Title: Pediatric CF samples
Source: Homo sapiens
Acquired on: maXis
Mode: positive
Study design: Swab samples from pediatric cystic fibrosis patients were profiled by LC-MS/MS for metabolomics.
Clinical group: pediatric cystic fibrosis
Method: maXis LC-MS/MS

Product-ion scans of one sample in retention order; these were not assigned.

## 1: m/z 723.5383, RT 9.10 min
m/z 721.3788 | ab 100
m/z 117.0873 | ab 64
m/z 175.1303 | ab 63
m/z 233.1718 | ab 33
m/z 723.5393 | ab 21
m/z 337.0992 | ab 19
m/z 291.2137 | ab 18
m/z 349.2547 | ab 15
m/z 407.3011 | ab 15
m/z 389.2468 | ab 15
m/z 447.2871 | ab 12
m/z 553.4329 | ab 12
m/z 244.1603 | ab 11
m/z 133.0813 | ab 11
m/z 365.1275 | ab 11
m/z 101.0921 | ab 10
m/z 234.1763 | ab 10
m/z 157.1193 | ab 10
m/z 541.3904 | ab 9
m/z 320.2361 | ab 8
m/z 720.5024 | ab 8
m/z 309.2736 | ab 8
m/z 721.4881 | ab 8
m/z 262.1915 | ab 8
m/z 309.2195 | ab 7
m/z 385.2981 | ab 7
m/z 115.0720 | ab 7
m/z 215.1619 | ab 7

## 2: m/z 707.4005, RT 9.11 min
m/z 365.1328 | ab 100
m/z 707.3962 | ab 71
m/z 366.1429 | ab 24
m/z 317.0045 | ab 17
m/z 337.1035 | ab 13
m/z 705.3785 | ab 12
m/z 377.3216 | ab 9
m/z 555.3799 | ab 7
m/z 352.0675 | ab 6
m/z 705.4697 | ab 6
m/z 704.4446 | ab 5
m/z 393.2698 | ab 5
m/z 391.0741 | ab 5
m/z 197.1234 | ab 4
m/z 335.0134 | ab 4
m/z 704.4991 | ab 4
m/z 165.0934 | ab 4
m/z 195.1145 | ab 4
m/z 571.4028 | ab 4
m/z 151.1126 | ab 4
m/z 389.2530 | ab 4
m/z 329.1082 | ab 4
m/z 577.3848 | ab 4
m/z 223.0972 | ab 4
m/z 277.2164 | ab 4
m/z 278.2093 | ab 4
m/z 367.1339 | ab 4
m/z 105.0260 | ab 4

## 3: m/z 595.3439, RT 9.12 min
m/z 595.3442 | ab 100
m/z 539.2789 | ab 18
m/z 540.2922 | ab 5
m/z 465.2050 | ab 4
m/z 199.1288 | ab 4
m/z 483.2165 | ab 3
m/z 258.0293 | ab 3
m/z 466.2069 | ab 3
m/z 593.3283 | ab 2
m/z 133.0820 | ab 2
m/z 257.0235 | ab 2
m/z 493.2729 | ab 2
m/z 261.1407 | ab 2
m/z 593.4033 | ab 1
m/z 409.1538 | ab 1
m/z 239.1449 | ab 1
m/z 239.0162 | ab 1
m/z 259.0293 | ab 1
m/z 139.1073 | ab 1
m/z 395.3753 | ab 1
m/z 109.0956 | ab 1
m/z 185.0266 | ab 1
m/z 111.0757 | ab 1
m/z 93.0633 | ab 1
m/z 541.2798 | ab 1
m/z 521.2735 | ab 1
m/z 217.0819 | ab 1
m/z 469.3346 | ab 1

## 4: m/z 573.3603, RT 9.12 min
m/z 257.0271 | ab 100
m/z 239.0150 | ab 42
m/z 183.0242 | ab 29
m/z 211.0208 | ab 26
m/z 165.0130 | ab 16
m/z 365.1367 | ab 14
m/z 337.1063 | ab 12
m/z 571.4005 | ab 10
m/z 139.0356 | ab 9
m/z 189.1726 | ab 8
m/z 258.0284 | ab 8
m/z 338.1013 | ab 8
m/z 571.3336 | ab 7
m/z 261.1049 | ab 7
m/z 240.0136 | ab 6
m/z 203.0635 | ab 5
m/z 95.0838 | ab 5
m/z 111.0385 | ab 5
m/z 313.2303 | ab 5
m/z 265.2673 | ab 5
m/z 455.3315 | ab 4
m/z 279.0604 | ab 4
m/z 171.0261 | ab 4
m/z 275.0410 | ab 4
m/z 313.0901 | ab 4
m/z 267.1216 | ab 4
m/z 107.0755 | ab 4
m/z 101.0544 | ab 4

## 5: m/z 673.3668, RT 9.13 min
m/z 673.3681 | ab 100
m/z 407.2009 | ab 34
m/z 617.3042 | ab 19
m/z 408.2017 | ab 7
m/z 337.1058 | ab 7
m/z 499.2538 | ab 5
m/z 619.3088 | ab 5
m/z 351.1366 | ab 5
m/z 671.4861 | ab 4
m/z 379.1998 | ab 4
m/z 278.9928 | ab 4
m/z 622.4213 | ab 4
m/z 431.1098 | ab 4
m/z 213.1098 | ab 4
m/z 599.2947 | ab 4
m/z 488.1638 | ab 3
m/z 105.0314 | ab 3
m/z 215.1658 | ab 3
m/z 365.1343 | ab 3
m/z 465.3264 | ab 3
m/z 543.2216 | ab 3
m/z 248.0721 | ab 3
m/z 577.3555 | ab 3
m/z 441.1687 | ab 3
m/z 115.0707 | ab 3
m/z 93.0657 | ab 3
m/z 178.1265 | ab 3
m/z 309.0554 | ab 3

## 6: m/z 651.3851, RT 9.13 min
m/z 337.1015 | ab 100
m/z 278.9871 | ab 23
m/z 338.1065 | ab 15
m/z 207.0031 | ab 6
m/z 335.0464 | ab 5
m/z 296.9985 | ab 5
m/z 339.1075 | ab 5
m/z 232.9826 | ab 4
m/z 250.9885 | ab 4

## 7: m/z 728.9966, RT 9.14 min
m/z 728.9937 | ab 100
m/z 175.1299 | ab 60
m/z 447.2938 | ab 45
m/z 505.3275 | ab 44
m/z 389.2508 | ab 41
m/z 186.1206 | ab 38
m/z 726.4692 | ab 35
m/z 563.3702 | ab 26
m/z 117.0864 | ab 25
m/z 233.1722 | ab 23
m/z 291.2133 | ab 22
m/z 273.1811 | ab 20
m/z 726.5798 | ab 18
m/z 726.0150 | ab 18
m/z 621.4233 | ab 17
m/z 331.2131 | ab 17
m/z 313.1960 | ab 17
m/z 177.1109 | ab 16
m/z 561.3496 | ab 16
m/z 680.4655 | ab 15
m/z 727.0135 | ab 14
m/z 157.1205 | ab 14
m/z 727.4724 | ab 13
m/z 677.4420 | ab 13
m/z 679.4688 | ab 13
m/z 365.1271 | ab 12
m/z 244.1673 | ab 12
m/z 545.3652 | ab 12

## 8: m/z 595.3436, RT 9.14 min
m/z 595.3434 | ab 100
m/z 539.2808 | ab 14
m/z 540.2838 | ab 5
m/z 465.2044 | ab 3
m/z 199.1308 | ab 2
m/z 483.2231 | ab 2
m/z 258.0296 | ab 2
m/z 521.2712 | ab 1
m/z 157.1165 | ab 1
m/z 259.0285 | ab 1
m/z 409.1442 | ab 1
m/z 484.2216 | ab 1
m/z 260.0314 | ab 1
m/z 593.3320 | ab 1
m/z 257.0307 | ab 1
m/z 149.1270 | ab 1
m/z 273.2139 | ab 1
m/z 183.0233 | ab 1
m/z 593.4267 | ab 1
m/z 151.1462 | ab 1
m/z 181.1210 | ab 1
m/z 324.2376 | ab 1
m/z 143.0790 | ab 1
m/z 493.2751 | ab 1
m/z 173.1270 | ab 1
m/z 429.2933 | ab 1
m/z 444.3483 | ab 1
m/z 337.1093 | ab 1

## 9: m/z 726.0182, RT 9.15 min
m/z 233.1732 | ab 100
m/z 175.1304 | ab 88
m/z 117.0871 | ab 56
m/z 389.2497 | ab 47
m/z 186.1216 | ab 45
m/z 505.3347 | ab 42
m/z 157.1186 | ab 37
m/z 291.2138 | ab 37
m/z 621.4160 | ab 29
m/z 215.1411 | ab 25
m/z 447.2919 | ab 25
m/z 349.2593 | ab 24
m/z 407.3011 | ab 24
m/z 465.3403 | ab 22
m/z 723.4720 | ab 21
m/z 563.3878 | ab 20
m/z 309.2217 | ab 20
m/z 309.2760 | ab 19
m/z 273.2047 | ab 17
m/z 331.2100 | ab 16
m/z 365.1321 | ab 16
m/z 726.0141 | ab 16
m/z 262.1922 | ab 16
m/z 724.4917 | ab 16
m/z 448.2925 | ab 16
m/z 445.2724 | ab 15
m/z 679.4655 | ab 15
m/z 251.1853 | ab 15

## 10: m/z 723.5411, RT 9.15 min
m/z 175.1295 | ab 100
m/z 233.1710 | ab 72
m/z 542.4398 | ab 63
m/z 117.0867 | ab 60
m/z 389.2493 | ab 30
m/z 721.3773 | ab 27
m/z 291.2142 | ab 26
m/z 407.2979 | ab 25
m/z 447.2899 | ab 24
m/z 157.1189 | ab 20
m/z 679.4511 | ab 19
m/z 349.2639 | ab 18
m/z 186.1213 | ab 17
m/z 563.3802 | ab 17
m/z 234.1765 | ab 16
m/z 465.3416 | ab 16
m/z 723.5415 | ab 16
m/z 204.1513 | ab 16
m/z 215.1421 | ab 15
m/z 159.1326 | ab 14
m/z 621.4236 | ab 13
m/z 390.2581 | ab 12
m/z 365.1314 | ab 12
m/z 331.2062 | ab 12
m/z 616.4653 | ab 12
m/z 273.1882 | ab 11
m/z 543.4420 | ab 11
m/z 337.1009 | ab 11

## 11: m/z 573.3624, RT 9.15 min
m/z 257.0258 | ab 100
m/z 171.0252 | ab 28
m/z 211.0224 | ab 28
m/z 239.0173 | ab 24
m/z 183.0257 | ab 19
m/z 337.1021 | ab 10
m/z 227.0857 | ab 9
m/z 165.0176 | ab 9
m/z 571.4058 | ab 8
m/z 243.0165 | ab 8
m/z 258.0345 | ab 7
m/z 184.0301 | ab 7
m/z 139.0341 | ab 6
m/z 169.0235 | ab 6
m/z 173.1304 | ab 5
m/z 197.0076 | ab 5
m/z 229.0321 | ab 5
m/z 369.1564 | ab 5
m/z 240.0178 | ab 5
m/z 163.0751 | ab 5
m/z 185.0807 | ab 4
m/z 283.1627 | ab 4
m/z 153.0008 | ab 4
m/z 327.1417 | ab 4
m/z 365.1343 | ab 4
m/z 167.0275 | ab 3
m/z 141.1209 | ab 3
m/z 242.2144 | ab 3

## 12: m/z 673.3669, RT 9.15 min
m/z 673.3691 | ab 100
m/z 407.1988 | ab 36
m/z 279.1196 | ab 11
m/z 408.2110 | ab 11
m/z 617.3061 | ab 8
m/z 361.1269 | ab 5
m/z 600.3098 | ab 5
m/z 311.0751 | ab 4
m/z 543.2336 | ab 4
m/z 277.0723 | ab 4
m/z 431.1162 | ab 4
m/z 561.2397 | ab 3
m/z 227.1198 | ab 3
m/z 205.1210 | ab 3
m/z 487.1623 | ab 3
m/z 361.1568 | ab 3
m/z 464.3169 | ab 3
m/z 618.3123 | ab 3
m/z 671.4861 | ab 3
m/z 280.1281 | ab 3
m/z 425.3403 | ab 3
m/z 251.1309 | ab 3
m/z 363.1462 | ab 3
m/z 139.0662 | ab 3
m/z 596.3497 | ab 3
m/z 237.1014 | ab 3
m/z 278.0652 | ab 3
m/z 328.2083 | ab 3

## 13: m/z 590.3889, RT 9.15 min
m/z 257.0263 | ab 100
m/z 239.0148 | ab 22
m/z 211.0204 | ab 22
m/z 258.0308 | ab 16
m/z 183.0272 | ab 11
m/z 255.0133 | ab 9
m/z 313.0885 | ab 8
m/z 209.0060 | ab 6
m/z 537.2651 | ab 5
m/z 165.0174 | ab 5
m/z 275.0390 | ab 5
m/z 259.0347 | ab 4
m/z 227.0152 | ab 4
m/z 199.1338 | ab 3
m/z 190.9957 | ab 3
m/z 167.0321 | ab 3
m/z 314.0918 | ab 3

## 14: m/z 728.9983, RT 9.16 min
m/z 728.9980 | ab 100
m/z 726.4843 | ab 49
m/z 727.4865 | ab 38
m/z 389.2480 | ab 30
m/z 186.1183 | ab 29
m/z 447.2883 | ab 22
m/z 117.0884 | ab 21
m/z 233.1748 | ab 20
m/z 244.1618 | ab 19
m/z 365.1311 | ab 19
m/z 505.3358 | ab 17
m/z 621.4184 | ab 17
m/z 726.0141 | ab 17
m/z 175.1308 | ab 16
m/z 337.1067 | ab 14
m/z 506.3369 | ab 13
m/z 679.4548 | ab 13
m/z 313.1950 | ab 11
m/z 390.2535 | ab 11
m/z 302.2146 | ab 10
m/z 157.0998 | ab 10
m/z 563.3704 | ab 10
m/z 302.7075 | ab 9
m/z 725.5615 | ab 9
m/z 271.2309 | ab 9
m/z 99.0752 | ab 9
m/z 234.1804 | ab 9
m/z 371.2216 | ab 9

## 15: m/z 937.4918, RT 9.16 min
m/z 595.3398 | ab 100
m/z 593.3320 | ab 41
m/z 596.3414 | ab 40
m/z 937.4796 | ab 12
m/z 623.3275 | ab 11
m/z 935.6119 | ab 10
m/z 564.3649 | ab 10
m/z 597.3508 | ab 10
m/z 933.5499 | ab 8
m/z 594.3480 | ab 8
m/z 559.3773 | ab 7
m/z 935.4919 | ab 7
m/z 482.3515 | ab 7
m/z 126.1298 | ab 7
m/z 415.1728 | ab 7
m/z 568.3441 | ab 7
m/z 601.4471 | ab 7
m/z 242.9791 | ab 7
m/z 354.1920 | ab 6
m/z 311.1969 | ab 6
m/z 897.5299 | ab 6
m/z 621.3689 | ab 6
m/z 171.0673 | ab 6
m/z 230.1487 | ab 6
m/z 455.3760 | ab 6
m/z 593.4786 | ab 6
m/z 315.2118 | ab 6
m/z 367.1025 | ab 6

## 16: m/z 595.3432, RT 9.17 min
m/z 593.3293 | ab 100
m/z 595.3407 | ab 76
m/z 537.2623 | ab 44
m/z 199.1283 | ab 10
m/z 481.2018 | ab 9
m/z 463.1887 | ab 9
m/z 538.2639 | ab 7
m/z 539.2883 | ab 6
m/z 407.1233 | ab 6
m/z 465.2048 | ab 6
m/z 337.0983 | ab 6
m/z 493.2768 | ab 5
m/z 437.2084 | ab 5
m/z 593.4108 | ab 5
m/z 123.1084 | ab 4
m/z 426.1425 | ab 4
m/z 420.1983 | ab 4
m/z 491.2490 | ab 4
m/z 391.2106 | ab 4
m/z 287.0555 | ab 4
m/z 133.0946 | ab 4
m/z 95.0797 | ab 4
m/z 258.0238 | ab 4
m/z 163.1052 | ab 4
m/z 227.2387 | ab 4
m/z 191.0623 | ab 3
m/z 133.0833 | ab 3
m/z 466.1919 | ab 3

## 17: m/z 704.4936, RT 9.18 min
m/z 542.4411 | ab 100
m/z 540.4580 | ab 79
m/z 365.1355 | ab 40
m/z 543.4412 | ab 34
m/z 541.4624 | ab 22
m/z 702.5251 | ab 16
m/z 233.1745 | ab 14
m/z 701.4296 | ab 13
m/z 366.1378 | ab 11
m/z 351.0706 | ab 11
m/z 369.0793 | ab 9
m/z 175.1305 | ab 7
m/z 227.1247 | ab 7
m/z 702.4363 | ab 7
m/z 149.0599 | ab 6
m/z 425.1394 | ab 6
m/z 337.0981 | ab 6
m/z 523.4503 | ab 6
m/z 544.4349 | ab 5
m/z 263.1414 | ab 4
m/z 273.2436 | ab 4
m/z 481.2164 | ab 4
m/z 687.4806 | ab 4
m/z 701.5173 | ab 4
m/z 540.5798 | ab 4
m/z 236.1675 | ab 4
m/z 377.3053 | ab 4
m/z 239.1479 | ab 4

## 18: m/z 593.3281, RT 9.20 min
m/z 593.3294 | ab 100
m/z 257.0253 | ab 52
m/z 199.1317 | ab 30
m/z 537.2626 | ab 25
m/z 538.2746 | ab 16
m/z 591.3842 | ab 14
m/z 539.2817 | ab 11
m/z 137.0902 | ab 10
m/z 463.1895 | ab 10
m/z 239.0141 | ab 10
m/z 233.2225 | ab 9
m/z 258.0269 | ab 9
m/z 239.0325 | ab 8
m/z 383.3751 | ab 8
m/z 237.1486 | ab 8
m/z 335.1705 | ab 8
m/z 450.3253 | ab 7
m/z 183.0213 | ab 7
m/z 314.0909 | ab 7
m/z 275.1938 | ab 7
m/z 372.2760 | ab 7
m/z 210.9814 | ab 7
m/z 340.1062 | ab 7
m/z 183.1178 | ab 7
m/z 223.1003 | ab 6
m/z 253.1947 | ab 6
m/z 177.1137 | ab 6
m/z 485.2296 | ab 6

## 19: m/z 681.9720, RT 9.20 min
m/z 365.1336 | ab 100
m/z 679.4045 | ab 74
m/z 337.1019 | ab 40
m/z 680.4017 | ab 38
m/z 366.1375 | ab 24
m/z 338.1089 | ab 9
m/z 309.2722 | ab 8
m/z 203.1212 | ab 7
m/z 117.0878 | ab 7
m/z 221.1326 | ab 6
m/z 215.0166 | ab 6
m/z 200.1240 | ab 5
m/z 662.6151 | ab 5
m/z 291.2128 | ab 4
m/z 327.1385 | ab 4
m/z 157.1167 | ab 4
m/z 229.1419 | ab 4
m/z 367.1431 | ab 4
m/z 401.2162 | ab 4
m/z 215.1589 | ab 4
m/z 271.0829 | ab 4
m/z 563.3669 | ab 4
m/z 199.1322 | ab 3
m/z 183.0949 | ab 3
m/z 133.0806 | ab 3
m/z 367.2653 | ab 3
m/z 100.0792 | ab 3
m/z 265.1422 | ab 3

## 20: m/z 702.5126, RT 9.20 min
m/z 540.4619 | ab 100
m/z 542.4404 | ab 97
m/z 541.4663 | ab 39
m/z 702.5062 | ab 39
m/z 365.1324 | ab 28
m/z 700.4960 | ab 21
m/z 337.1049 | ab 20
m/z 377.3225 | ab 18
m/z 369.0844 | ab 17
m/z 522.4470 | ab 16
m/z 425.1475 | ab 16
m/z 543.4455 | ab 14
m/z 555.2820 | ab 13
m/z 687.4850 | ab 11
m/z 505.3384 | ab 11
m/z 481.2044 | ab 10
m/z 291.2109 | ab 10
m/z 466.2946 | ab 10
m/z 435.1849 | ab 10
m/z 699.4592 | ab 10
m/z 700.4334 | ab 10
m/z 193.1271 | ab 9
m/z 277.2175 | ab 8
m/z 215.1559 | ab 8
m/z 405.2811 | ab 8
m/z 409.7600 | ab 8
m/z 509.2628 | ab 8
m/z 351.2436 | ab 8

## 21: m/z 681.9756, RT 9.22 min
m/z 365.1344 | ab 100
m/z 679.4001 | ab 99
m/z 680.4044 | ab 56
m/z 337.1044 | ab 44
m/z 366.1385 | ab 22
m/z 338.1057 | ab 15
m/z 679.5161 | ab 6
m/z 157.1192 | ab 6
m/z 203.1277 | ab 5
m/z 531.3132 | ab 5
m/z 233.1685 | ab 5
m/z 271.0819 | ab 5
m/z 623.3394 | ab 4
m/z 175.1275 | ab 3
m/z 319.2133 | ab 3
m/z 261.1672 | ab 3
m/z 183.1339 | ab 3
m/z 215.1614 | ab 3
m/z 233.0332 | ab 3
m/z 87.0409 | ab 3
m/z 309.2796 | ab 3

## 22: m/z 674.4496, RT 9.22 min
m/z 305.0640 | ab 100
m/z 323.0723 | ab 97
m/z 407.2024 | ab 47
m/z 379.1328 | ab 42
m/z 435.1957 | ab 39
m/z 277.0666 | ab 33
m/z 365.1314 | ab 31
m/z 436.2021 | ab 22
m/z 306.0660 | ab 16
m/z 324.0818 | ab 14
m/z 223.0588 | ab 14
m/z 279.1258 | ab 14
m/z 251.1243 | ab 13
m/z 380.1441 | ab 12
m/z 509.2687 | ab 12
m/z 671.4399 | ab 12
m/z 205.0800 | ab 11
m/z 512.4321 | ab 10
m/z 278.0672 | ab 10
m/z 134.0873 | ab 10
m/z 510.2742 | ab 10
m/z 280.1215 | ab 9
m/z 453.3574 | ab 8
m/z 164.0861 | ab 8
m/z 319.1147 | ab 8
m/z 672.4442 | ab 8
m/z 333.1381 | ab 8
m/z 121.1119 | ab 7

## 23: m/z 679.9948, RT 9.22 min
m/z 365.1339 | ab 100
m/z 337.1031 | ab 49
m/z 366.1357 | ab 20
m/z 338.1028 | ab 9
m/z 677.4086 | ab 6
m/z 175.1266 | ab 6
m/z 117.0881 | ab 4
m/z 367.1373 | ab 4
m/z 339.1096 | ab 3

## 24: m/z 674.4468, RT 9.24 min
m/z 379.1353 | ab 100
m/z 323.0726 | ab 91
m/z 305.0635 | ab 65
m/z 435.1941 | ab 33
m/z 277.0668 | ab 31
m/z 365.1367 | ab 26
m/z 407.2073 | ab 24
m/z 279.1175 | ab 23
m/z 337.1047 | ab 22
m/z 509.2742 | ab 20
m/z 306.0693 | ab 19
m/z 249.0762 | ab 18
m/z 351.1455 | ab 18
m/z 251.1267 | ab 15
m/z 361.1187 | ab 14
m/z 671.4600 | ab 13
m/z 231.0629 | ab 12
m/z 295.0791 | ab 12
m/z 205.0841 | ab 12
m/z 436.2060 | ab 12
m/z 672.4550 | ab 12
m/z 251.0491 | ab 12
m/z 341.0826 | ab 12
m/z 163.0747 | ab 12
m/z 397.1456 | ab 11
m/z 671.4135 | ab 11
m/z 429.2378 | ab 11
m/z 223.0573 | ab 10

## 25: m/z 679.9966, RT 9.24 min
m/z 365.1335 | ab 100
m/z 337.1021 | ab 47
m/z 366.1348 | ab 25
m/z 338.0995 | ab 7
m/z 677.3887 | ab 5
m/z 117.0865 | ab 5
m/z 239.1463 | ab 4
m/z 678.4532 | ab 4
m/z 261.2155 | ab 4
m/z 621.4163 | ab 4
m/z 678.3866 | ab 4

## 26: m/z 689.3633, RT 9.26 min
m/z 689.3611 | ab 100
m/z 479.2643 | ab 79
m/z 687.4998 | ab 50
m/z 687.4258 | ab 26
m/z 497.2730 | ab 21
m/z 498.2787 | ab 17
m/z 338.1045 | ab 16
m/z 235.0306 | ab 13
m/z 197.0061 | ab 13
m/z 423.2000 | ab 12
m/z 215.0149 | ab 11
m/z 363.2149 | ab 11
m/z 335.0346 | ab 10
m/z 271.0804 | ab 9
m/z 375.2465 | ab 9
m/z 198.0093 | ab 8
m/z 97.0509 | ab 8
m/z 171.0984 | ab 8
m/z 299.0648 | ab 8
m/z 337.1045 | ab 8
m/z 523.3590 | ab 8
m/z 321.2369 | ab 7
m/z 353.1143 | ab 7
m/z 649.5856 | ab 7
m/z 511.4585 | ab 7
m/z 233.0871 | ab 7
m/z 321.1251 | ab 6
m/z 616.4675 | ab 6

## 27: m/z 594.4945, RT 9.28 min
m/z 539.2822 | ab 100
m/z 309.2750 | ab 46
m/z 258.0293 | ab 39
m/z 257.0263 | ab 33
m/z 183.0274 | ab 27
m/z 465.2113 | ab 24
m/z 239.1427 | ab 21
m/z 199.1340 | ab 18
m/z 311.2736 | ab 17
m/z 139.1146 | ab 16
m/z 119.0792 | ab 14
m/z 310.3054 | ab 14
m/z 181.1026 | ab 14
m/z 177.1057 | ab 13
m/z 188.1342 | ab 13
m/z 421.3456 | ab 13
m/z 239.0028 | ab 12
m/z 121.0977 | ab 12
m/z 183.2083 | ab 12
m/z 591.4266 | ab 12
m/z 592.3943 | ab 12
m/z 95.0791 | ab 11
m/z 81.0601 | ab 11
m/z 227.1787 | ab 11
m/z 133.0834 | ab 10
m/z 173.1237 | ab 10
m/z 184.9029 | ab 10
m/z 167.0328 | ab 10

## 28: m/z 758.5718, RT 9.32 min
m/z 560.5076 | ab 100
m/z 260.2328 | ab 88
m/z 243.2062 | ab 80
m/z 300.2848 | ab 76
m/z 542.4896 | ab 75
m/z 337.1066 | ab 62
m/z 722.5532 | ab 56
m/z 396.3444 | ab 54
m/z 278.2448 | ab 44
m/z 447.2879 | ab 43
m/z 91.0496 | ab 40
m/z 755.5556 | ab 39
m/z 563.3699 | ab 39
m/z 203.1339 | ab 34
m/z 177.1636 | ab 34
m/z 505.3514 | ab 33
m/z 543.5114 | ab 32
m/z 365.3337 | ab 30
m/z 261.2276 | ab 30
m/z 756.5991 | ab 30
m/z 99.0449 | ab 29
m/z 331.2163 | ab 29
m/z 184.0738 | ab 29
m/z 445.3068 | ab 29
m/z 756.4521 | ab 27
m/z 364.3132 | ab 25
m/z 459.3239 | ab 25
m/z 365.1305 | ab 24

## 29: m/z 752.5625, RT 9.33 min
m/z 117.0868 | ab 100
m/z 233.1727 | ab 91
m/z 175.1287 | ab 80
m/z 99.0751 | ab 36
m/z 186.1195 | ab 36
m/z 157.1183 | ab 32
m/z 752.5687 | ab 32
m/z 349.2573 | ab 29
m/z 563.3739 | ab 27
m/z 291.2135 | ab 26
m/z 389.2504 | ab 26
m/z 407.2997 | ab 24
m/z 251.1828 | ab 24
m/z 749.5801 | ab 23
m/z 465.3449 | ab 22
m/z 337.1105 | ab 22
m/z 159.1344 | ab 21
m/z 302.1985 | ab 20
m/z 621.4148 | ab 20
m/z 176.1338 | ab 19
m/z 447.2989 | ab 18
m/z 264.1824 | ab 18
m/z 270.7074 | ab 17
m/z 737.4959 | ab 17
m/z 215.1462 | ab 16
m/z 331.1983 | ab 16
m/z 425.3013 | ab 16
m/z 719.4941 | ab 14

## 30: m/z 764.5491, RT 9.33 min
m/z 584.4869 | ab 100
m/z 585.4913 | ab 47
m/z 283.2591 | ab 28
m/z 337.1030 | ab 26
m/z 761.5385 | ab 20
m/z 184.0692 | ab 17
m/z 366.1367 | ab 14
m/z 761.4718 | ab 14
m/z 447.3237 | ab 14
m/z 603.5054 | ab 14
m/z 566.4712 | ab 13
m/z 154.0813 | ab 13
m/z 338.1095 | ab 12
m/z 389.2444 | ab 11
m/z 437.3362 | ab 11
m/z 602.5053 | ab 11
m/z 604.4995 | ab 10
m/z 95.0834 | ab 9
m/z 265.1764 | ab 8
m/z 175.0922 | ab 8
m/z 243.1776 | ab 8
m/z 284.2619 | ab 8
m/z 133.0842 | ab 8
m/z 365.1461 | ab 8
m/z 762.4296 | ab 8
m/z 567.4760 | ab 7
m/z 149.0515 | ab 7
m/z 197.1218 | ab 7
